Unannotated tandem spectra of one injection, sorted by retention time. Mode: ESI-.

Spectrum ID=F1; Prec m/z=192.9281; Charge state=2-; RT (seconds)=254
|m/z|Intensität|
|:---|:---|
|90.9322|1000|
|102.9323|358|
|146.9221|299|
|130.9385|60|
|89.9243|45|
|105.9193|38|

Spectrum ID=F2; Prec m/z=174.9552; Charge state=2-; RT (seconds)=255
|m/z|Intensität|
|:---|:---|
|146.9601|1000|
|118.9650|209|
|174.9553|108|
|116.9276|37|

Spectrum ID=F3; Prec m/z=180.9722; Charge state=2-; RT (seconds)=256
|m/z|Intensität|
|:---|:---|
|112.9844|1000|
|136.9826|263|
|86.9849|88|
|92.9923|86|
|68.9943|71|
|92.9187|55|
|180.9722|46|
|65.3603|31|

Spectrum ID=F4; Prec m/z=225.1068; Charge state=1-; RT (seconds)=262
|m/z|Intensität|
|:---|:---|
|225.1067|1000|
|137.0345|480|
|182.1003|127|
|152.0449|122|
|207.0957|19|
|122.0232|18|
|152.0567|17|

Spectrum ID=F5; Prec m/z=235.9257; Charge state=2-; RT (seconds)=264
|m/z|Intensität|
|:---|:---|
|103.9190|1000|
|87.9240|656|
|146.9375|470|
|102.9475|358|
|145.9297|243|
|88.9320|229|
|164.9302|206|
|101.9397|163|
|106.9423|127|
|190.9283|101|
|137.0346|90|
|90.9474|72|
|104.9270|70|
|105.9348|47|
|193.0977|38|
|182.9413|37|
|214.1970|33|
|80.1695|33|

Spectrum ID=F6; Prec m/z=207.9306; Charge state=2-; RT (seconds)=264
|m/z|Intensität|
|:---|:---|
|103.9190|1000|
|87.9241|892|
|179.9352|203|
|137.0349|124|
|165.0664|116|
|104.9268|103|
|88.9319|96|
|106.9423|92|
|123.9453|90|
|105.9347|89|
|118.9422|79|
|152.0450|55|
|101.9397|55|
|145.9298|51|
|74.9526|38|
|161.9243|36|
|90.9472|34|
|222.7695|31|

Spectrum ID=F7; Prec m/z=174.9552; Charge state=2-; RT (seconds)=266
|m/z|Intensität|
|:---|:---|
|146.9601|1000|
|118.9650|189|
|174.9551|116|

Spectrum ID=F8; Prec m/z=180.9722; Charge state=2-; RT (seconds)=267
|m/z|Intensität|
|:---|:---|
|112.9844|1000|
|136.9823|220|
|92.9927|81|
|86.9852|71|
|68.9945|68|
|180.9732|56|

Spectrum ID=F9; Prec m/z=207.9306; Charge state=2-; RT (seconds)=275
|m/z|Intensität|
|:---|:---|
|103.9190|1000|
|87.9240|855|
|179.9354|230|
|104.9270|149|
|123.9455|137|
|105.9343|111|
|165.0654|104|
|137.0341|90|
|118.9424|59|
|106.9417|59|
|152.0453|55|
|88.9318|50|
|145.9298|47|
|101.9396|36|
|120.8008|32|
|51.7421|31|

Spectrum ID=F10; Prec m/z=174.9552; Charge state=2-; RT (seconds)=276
|m/z|Intensität|
|:---|:---|
|146.9600|1000|
|118.9649|200|
|174.9551|115|

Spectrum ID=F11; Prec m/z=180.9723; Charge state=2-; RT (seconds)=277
|m/z|Intensität|
|:---|:---|
|112.9844|1000|
|136.9824|314|
|92.9926|88|
|68.9945|76|
|86.9852|72|
|180.9724|49|
|65.3592|30|

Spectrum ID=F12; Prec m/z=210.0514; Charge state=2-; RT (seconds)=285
|m/z|Intensität|
|:---|:---|
|137.0345|1000|
|210.0514|724|
|152.0455|302|
|138.0185|240|
|72.0079|78|
|107.0364|36|

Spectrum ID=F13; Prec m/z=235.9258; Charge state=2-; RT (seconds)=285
|m/z|Intensität|
|:---|:---|
|103.9190|1000|
|87.9240|735|
|146.9377|506|
|102.9475|362|
|145.9295|244|
|88.9319|241|
|164.9311|189|
|101.9397|179|
|190.9272|139|
|90.9473|90|
|106.9425|89|
|105.9345|56|
|104.9268|50|
|133.8779|42|
|101.7395|37|
|71.2579|36|

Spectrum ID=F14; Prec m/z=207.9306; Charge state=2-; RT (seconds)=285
|m/z|Intensität|
|:---|:---|
|103.9190|1000|
|87.9240|820|
|179.9356|198|
|104.9267|151|
|123.9452|124|
|105.9347|96|
|165.0657|78|
|137.0344|77|
|106.9422|75|
|88.9317|73|
|101.9398|62|
|118.9424|61|
|163.9418|37|
|145.9301|35|
|152.0448|32|

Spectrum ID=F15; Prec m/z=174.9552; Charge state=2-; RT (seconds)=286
|m/z|Intensität|
|:---|:---|
|146.9601|1000|
|118.9651|199|
|174.9552|106|

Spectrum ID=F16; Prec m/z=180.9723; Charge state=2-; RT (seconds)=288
|m/z|Intensität|
|:---|:---|
|112.9844|1000|
|136.9825|276|
|92.9926|93|
|68.9944|92|
|86.9852|80|
|180.9727|51|
|89.0458|39|

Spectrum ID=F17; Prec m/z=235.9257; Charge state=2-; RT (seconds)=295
|m/z|Intensität|
|:---|:---|
|103.9189|1000|
|87.9240|591|
|146.9374|399|
|102.9475|339|
|145.9301|208|
|88.9316|205|
|164.9304|170|
|106.9424|143|
|101.9400|95|
|190.9274|79|
|146.9192|69|
|104.9270|68|
|137.0346|49|
|152.0453|47|
|105.9349|44|
|181.8986|41|
|90.9476|38|
|57.6374|33|

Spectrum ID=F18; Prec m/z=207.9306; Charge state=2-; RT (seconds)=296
|m/z|Intensität|
|:---|:---|
|103.9189|1000|
|87.9240|758|
|179.9354|271|
|104.9268|118|
|123.9453|102|
|105.9347|88|
|118.9427|75|
|165.0662|67|
|137.0344|56|
|90.9472|41|
|88.9322|38|
|106.9424|35|
|162.9320|34|
|137.8656|32|

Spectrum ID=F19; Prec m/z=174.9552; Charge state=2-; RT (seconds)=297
|m/z|Intensität|
|:---|:---|
|146.9600|1000|
|118.9650|194|
|174.9552|112|

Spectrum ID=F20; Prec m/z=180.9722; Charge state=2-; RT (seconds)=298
|m/z|Intensität|
|:---|:---|
|112.9843|1000|
|136.9825|251|
|92.9923|76|
|86.9849|76|
|68.9944|56|
|180.9717|51|

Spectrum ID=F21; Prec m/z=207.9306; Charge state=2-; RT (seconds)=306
|m/z|Intensität|
|:---|:---|
|103.9190|1000|
|87.9240|778|
|179.9356|216|
|104.9269|104|
|105.9349|97|
|106.9426|81|
|137.0346|79|
|123.9455|73|
|165.0652|64|
|88.9319|58|
|118.9426|57|
|63.4600|40|
|152.0458|40|
|64.5303|35|
|86.1443|34|
|57.4122|34|
|198.9510|33|
|147.0378|31|

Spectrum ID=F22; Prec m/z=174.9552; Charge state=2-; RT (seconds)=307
|m/z|Intensität|
|:---|:---|
|146.9600|1000|
|118.9650|196|
|174.9552|100|

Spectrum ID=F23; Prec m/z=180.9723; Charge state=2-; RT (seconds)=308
|m/z|Intensität|
|:---|:---|
|112.9844|1000|
|136.9824|296|
|92.9925|122|
|180.9724|70|
|86.9852|69|
|68.9945|65|
|92.9187|38|

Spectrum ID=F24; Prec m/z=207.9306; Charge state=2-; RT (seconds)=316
|m/z|Intensität|
|:---|:---|
|103.9190|1000|
|87.9241|756|
|179.9361|222|
|104.9270|121|
|105.9349|95|
|145.9298|79|
|123.9455|77|
|88.9320|74|
|165.0664|70|
|106.9429|49|
|118.9427|41|
|137.0353|41|
|136.8921|40|
|117.2431|39|
|64.5594|38|
|90.9472|36|
|73.7501|34|
|90.6567|33|

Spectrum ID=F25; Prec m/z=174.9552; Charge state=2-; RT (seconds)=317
|m/z|Intensität|
|:---|:---|
|146.9601|1000|
|118.9651|199|
|174.9553|119|

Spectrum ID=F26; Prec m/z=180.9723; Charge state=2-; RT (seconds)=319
|m/z|Intensität|
|:---|:---|
|112.9845|1000|
|136.9824|280|
|92.9925|96|
|86.9852|68|
|68.9946|65|
|92.9187|49|
|180.9724|37|

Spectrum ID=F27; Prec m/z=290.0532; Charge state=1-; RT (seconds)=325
|m/z|Intensität|
|:---|:---|
|290.0532|1000|
|122.0235|410|
|178.0251|282|
|150.0184|265|
|111.0187|182|
|92.0255|67|
|110.0114|30|
|260.2718|22|

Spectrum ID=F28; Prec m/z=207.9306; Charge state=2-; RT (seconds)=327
|m/z|Intensität|
|:---|:---|
|103.9189|1000|
|87.9241|824|
|179.9359|207|
|123.9452|149|
|104.9267|130|
|105.9346|110|
|88.9319|83|
|106.9426|76|
|137.0340|73|
|118.9426|63|
|162.9348|42|
|50.8321|40|
|77.4869|38|
|116.7443|38|
|69.8244|37|
|59.7917|36|
|50.8814|31|

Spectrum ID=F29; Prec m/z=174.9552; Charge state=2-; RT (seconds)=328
|m/z|Intensität|
|:---|:---|
|146.9601|1000|
|118.9650|185|
|174.9552|112|

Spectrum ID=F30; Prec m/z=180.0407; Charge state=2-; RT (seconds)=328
|m/z|Intensität|
|:---|:---|
|137.0346|1000|
|180.0408|562|
|178.0249|137|
|122.0236|129|
|150.0185|95|
|112.9845|44|
|107.0365|43|

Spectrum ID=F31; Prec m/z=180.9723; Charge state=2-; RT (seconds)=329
|m/z|Intensität|
|:---|:---|
|112.9844|1000|
|136.9824|261|
|138.0383|169|
|92.9924|74|
|180.9723|57|
|86.9855|50|
|68.9943|32|
|65.3578|30|

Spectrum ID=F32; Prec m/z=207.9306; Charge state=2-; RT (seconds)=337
|m/z|Intensität|
|:---|:---|
|103.9190|1000|
|87.9241|852|
|179.9351|191|
|104.9266|140|
|123.9450|104|
|105.9344|86|
|88.9317|81|
|118.9425|73|
|106.9422|68|
|163.9401|57|
|74.9525|48|
|173.9246|48|
|165.0652|46|
|120.5748|46|
|161.9243|45|
|106.5462|45|
|89.3148|42|
|52.7333|40|

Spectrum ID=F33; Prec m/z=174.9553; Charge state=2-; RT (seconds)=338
|m/z|Intensität|
|:---|:---|
|146.9601|1000|
|118.9651|179|
|174.9551|108|

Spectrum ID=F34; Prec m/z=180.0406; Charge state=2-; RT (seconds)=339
|m/z|Intensität|
|:---|:---|
|137.0345|1000|
|180.0407|458|
|122.0234|114|
|178.0245|89|
|150.0186|63|
|112.9841|55|
|107.0364|48|

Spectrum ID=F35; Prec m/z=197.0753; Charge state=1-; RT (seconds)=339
|m/z|Intensität|
|:---|:---|
|197.0752|1000|
|153.0517|264|
|137.0344|214|
|154.0693|166|
|122.0235|122|
|178.0250|83|
|153.0634|69|
|150.0185|66|
|129.0546|39|
|178.0590|27|
|179.0646|25|
|150.0738|15|
|92.0252|12|
|107.0359|11|
|108.0203|10|

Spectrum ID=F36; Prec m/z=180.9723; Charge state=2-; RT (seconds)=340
|m/z|Intensität|
|:---|:---|
|112.9844|1000|
|136.9825|336|
|92.9925|110|
|180.9730|76|
|86.9850|66|
|138.0376|63|
|68.9945|50|

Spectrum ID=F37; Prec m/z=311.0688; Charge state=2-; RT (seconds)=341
|m/z|Intensität|
|:---|:---|
|112.9844|1000|
|68.9944|502|
|117.6744|34|
|155.5462|33|
|103.3615|31|
|80.0094|30|

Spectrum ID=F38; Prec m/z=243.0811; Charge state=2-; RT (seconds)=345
|m/z|Intensität|
|:---|:---|
|197.0753|1000|
|223.1819|126|
|223.3723|112|
|116.6074|109|
|121.3619|107|
|206.2407|106|
|136.7205|105|
|180.7138|94|

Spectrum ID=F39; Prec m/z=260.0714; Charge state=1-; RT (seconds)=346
|m/z|Intensität|
|:---|:---|
|61.9871|1000|
|196.0673|223|
|143.8200|45|
|190.8925|41|

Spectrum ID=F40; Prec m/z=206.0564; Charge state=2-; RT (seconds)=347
|m/z|Intensität|
|:---|:---|
|161.0346|1000|
|137.0345|537|
|206.0565|365|
|68.0129|284|
|122.0235|279|
|178.0615|271|
|131.0367|191|
|92.0255|92|
|151.0506|73|
|165.0300|67|
|107.0362|51|
|160.0501|45|
|108.0202|38|
|50.0024|37|
|159.0553|32|
|162.0295|32|

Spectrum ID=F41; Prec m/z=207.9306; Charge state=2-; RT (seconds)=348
|m/z|Intensität|
|:---|:---|
|103.9189|1000|
|87.9241|632|
|179.9359|205|
|104.9268|123|
|105.9348|95|
|123.9450|95|
|165.0668|50|
|144.5750|49|
|131.5035|43|
|88.9321|42|
|124.1775|41|
|78.9898|40|
|150.1354|40|
|119.0201|40|
|65.9085|36|

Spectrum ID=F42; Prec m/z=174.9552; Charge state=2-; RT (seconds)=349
|m/z|Intensität|
|:---|:---|
|146.9601|1000|
|118.9651|193|
|174.9552|113|

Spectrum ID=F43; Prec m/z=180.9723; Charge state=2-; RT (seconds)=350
|m/z|Intensität|
|:---|:---|
|112.9844|1000|
|136.9825|281|
|92.9923|73|
|86.9851|53|
|180.9730|45|
|68.9943|36|
|92.9187|31|

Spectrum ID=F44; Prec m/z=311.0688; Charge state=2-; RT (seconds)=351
|m/z|Intensität|
|:---|:---|
|112.9843|1000|
|68.9945|498|
|136.1133|79|
|75.3064|73|
|56.1326|68|
|197.1998|64|
|71.9702|59|
|78.3708|59|

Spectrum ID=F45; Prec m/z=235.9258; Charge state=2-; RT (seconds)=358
|m/z|Intensität|
|:---|:---|
|103.9189|1000|
|87.9241|510|
|146.9375|364|
|102.9475|281|
|164.9300|149|
|88.9319|133|
|145.9300|118|
|190.9271|117|
|101.9397|92|
|106.9425|79|
|104.9270|66|
|182.9401|44|
|90.9477|44|
|137.0344|41|
|104.7959|41|
|105.9349|41|
|73.3417|35|
|178.2267|33|

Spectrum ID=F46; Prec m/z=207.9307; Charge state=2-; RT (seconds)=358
|m/z|Intensität|
|:---|:---|
|103.9190|1000|
|87.9241|773|
|179.9351|176|
|137.0346|133|
|105.9348|112|
|104.9267|105|
|123.9452|78|
|152.0454|59|
|101.9392|57|
|106.9417|55|
|128.5494|43|
|59.3802|39|
|76.0747|38|

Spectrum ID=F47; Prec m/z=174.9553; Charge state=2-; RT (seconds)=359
|m/z|Intensität|
|:---|:---|
|146.9601|1000|
|118.9651|188|
|174.9554|121|

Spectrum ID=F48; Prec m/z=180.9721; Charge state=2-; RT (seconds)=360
|m/z|Intensität|
|:---|:---|
|112.9844|1000|
|136.9826|250|
|92.9923|73|
|180.9713|67|
|86.9849|47|
|92.9181|40|
|68.9944|38|

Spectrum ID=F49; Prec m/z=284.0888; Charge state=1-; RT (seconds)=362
|m/z|Intensität|
|:---|:---|
|137.0346|1000|
|236.0675|329|
|86.0235|292|
|176.0459|133|
|161.0347|95|
|146.0474|70|
|218.0564|52|
|165.0287|30|

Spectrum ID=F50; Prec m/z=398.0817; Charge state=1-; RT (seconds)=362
|m/z|Intensität|
|:---|:---|
|112.9844|1000|
|68.9945|286|
|284.0906|34|
|137.0344|34|

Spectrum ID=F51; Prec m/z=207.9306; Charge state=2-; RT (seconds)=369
|m/z|Intensität|
|:---|:---|
|103.9189|1000|
|87.9240|744|
|179.9355|229|
|123.9449|135|
|105.9343|123|
|104.9267|118|
|88.9316|76|
|106.9417|65|
|149.3211|50|
|165.0661|50|
|56.2691|49|
|104.2302|48|
|133.4978|46|
|75.7778|40|

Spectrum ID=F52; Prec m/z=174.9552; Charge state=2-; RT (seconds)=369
|m/z|Intensität|
|:---|:---|
|146.9601|1000|
|118.9651|176|
|174.9552|99|

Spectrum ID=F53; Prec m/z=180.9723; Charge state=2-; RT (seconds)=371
|m/z|Intensität|
|:---|:---|
|112.9844|1000|
|136.9827|291|
|92.9923|119|
|180.9727|55|
|68.9943|53|
|86.9850|48|

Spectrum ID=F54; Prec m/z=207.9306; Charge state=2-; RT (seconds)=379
|m/z|Intensität|
|:---|:---|
|103.9189|1000|
|87.9240|914|
|179.9350|273|
|104.9269|112|
|105.9350|98|
|118.9422|88|
|123.9452|82|
|88.9319|76|
|137.0343|71|
|229.0978|58|
|162.3888|51|
|96.3504|51|

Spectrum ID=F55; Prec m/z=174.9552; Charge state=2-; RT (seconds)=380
|m/z|Intensität|
|:---|:---|
|146.9601|1000|
|118.9651|202|
|174.9554|97|

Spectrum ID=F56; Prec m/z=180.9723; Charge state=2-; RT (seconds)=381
|m/z|Intensität|
|:---|:---|
|112.9844|1000|
|136.9824|277|
|92.9927|96|
|86.9853|72|
|180.9722|61|
|68.9942|50|
|65.3595|31|

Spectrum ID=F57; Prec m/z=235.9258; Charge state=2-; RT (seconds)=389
|m/z|Intensität|
|:---|:---|
|103.9190|1000|
|87.9240|576|
|146.9374|433|
|102.9475|389|
|164.9301|196|
|88.9318|160|
|190.9273|128|
|106.9422|118|
|145.9294|89|
|104.9266|80|
|123.9452|72|
|101.9395|66|
|90.9472|63|
|235.9238|53|
|182.9400|42|
|72.7969|36|
|105.9345|35|
|90.3424|33|

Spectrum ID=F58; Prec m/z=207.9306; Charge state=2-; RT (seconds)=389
|m/z|Intensität|
|:---|:---|
|103.9190|1000|
|87.9240|763|
|179.9355|218|
|123.9455|128|
|104.9266|103|
|88.9318|82|
|105.9348|81|
|106.9427|77|
|137.0345|60|
|118.9429|55|
|162.9331|47|
|117.6708|47|
|187.6824|45|
|65.4231|40|

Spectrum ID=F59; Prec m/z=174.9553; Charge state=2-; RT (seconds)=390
|m/z|Intensität|
|:---|:---|
|146.9601|1000|
|118.9651|207|
|174.9553|102|

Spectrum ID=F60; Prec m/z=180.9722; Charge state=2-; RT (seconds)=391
|m/z|Intensität|
|:---|:---|
|112.9843|1000|
|136.9826|268|
|92.9928|76|
|180.9724|73|
|86.9850|60|
|68.9946|52|
|65.3601|32|

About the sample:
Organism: Homo sapiens
Instrument: Thermo Q Exactive HF hybrid Orbitrap
Sample: time: mid-childhood; method: reversed phase C18, negative mode, targeted PRM, derivatized SCFA; clinical group: no peanut allergy; material: stool; chromatography: Reversed phase; Acquity BEH C18 (150 x 2mm, 1.7um); treatment: control_mid-childhood
Project: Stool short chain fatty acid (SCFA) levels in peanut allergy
